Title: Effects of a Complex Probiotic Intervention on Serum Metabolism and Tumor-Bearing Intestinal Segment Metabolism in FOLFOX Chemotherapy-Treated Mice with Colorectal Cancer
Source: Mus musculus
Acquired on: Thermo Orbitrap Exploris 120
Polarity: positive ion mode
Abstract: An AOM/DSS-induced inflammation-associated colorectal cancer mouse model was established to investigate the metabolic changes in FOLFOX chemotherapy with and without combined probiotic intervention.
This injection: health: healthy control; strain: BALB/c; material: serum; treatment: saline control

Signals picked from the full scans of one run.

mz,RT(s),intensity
398.033,173,1.8e6
89.035,173,1.5e6
1018.151,173,1.4e6
163.978,173,1.3e6
127.021,173,1.1e6
1143.166,173,1.0e6
648.062,173,8.9e5
539.019,173,8.6e5
697.101,173,8.4e5
768.121,173,7.5e5
688.587,173,7.2e5
585.555,173,6.2e5
204.995,173,5.4e5
218.092,173,5.2e5
1023.104,173,4.8e5
127.019,173,4.7e5
656.047,173,4.7e5
593.540,173,4.6e5
718.555,173,4.4e5
710.569,173,4.2e5
378.046,173,4.2e5
518.092,173,3.7e5
719.554,173,3.7e5
699.576,173,3.5e5
143.048,173,3.3e5
781.061,173,3.2e5
898.088,173,3.1e5
895.083,173,2.7e5
896.082,173,2.4e5
835.582,173,2.3e5
1021.092,173,2.3e5
541.017,173,2.2e5
824.591,173,2.2e5
273.018,173,2.1e5
586.056,173,2.0e5
957.591,173,2.0e5
147.076,173,1.8e5
888.095,173,1.8e5
786.600,173,1.8e5
656.547,173,1.8e5
843.569,173,1.7e5
246.022,173,1.7e5
223.006,173,1.7e5
183.113,173,1.6e5
1148.114,173,1.6e5
949.606,173,1.6e5
150.000,173,1.6e5
507.145,173,1.5e5
720.054,173,1.5e5
960.597,173,1.5e5
887.097,173,1.5e5
782.563,173,1.4e5
833.073,173,1.3e5
907.072,173,1.2e5
130.050,173,1.2e5
189.018,173,1.1e5
969.582,173,9.2e4
157.097,174,2.8e6
120.048,174,1.6e6
143.118,174,1.2e6
255.134,174,3.2e5
237.123,174,3.0e5
162.076,174,3.0e5
762.083,174,2.4e5
190.082,174,2.3e5
145.097,174,2.2e5
227.102,174,2.1e5
331.136,174,2.0e5
114.055,174,1.2e5
1021.594,174,1.1e5
285.031,174,1.1e5
279.134,174,1.1e5
112.050,174,1.1e5
896.579,174,1.0e5
225.207,174,8.8e4
241.093,174,7.2e4
171.076,174,1.1e6
160.097,174,9.4e5
645.054,174,6.3e5
707.562,174,4.9e5
101.071,174,4.4e5
168.044,174,4.1e5
249.098,174,3.5e5
168.065,174,3.4e5
770.069,174,3.4e5
832.577,174,3.1e5
236.103,174,2.9e5
637.069,174,2.9e5
771.067,174,2.7e5
274.165,174,2.6e5
97.076,174,2.4e5
645.555,174,2.0e5
354.145,174,1.8e5
708.062,174,1.7e5
1020.092,174,1.7e5
183.076,174,1.4e5
269.057,174,1.4e5
88.039,174,1.2e5
916.058,174,1.2e5
174.113,174,1.1e5
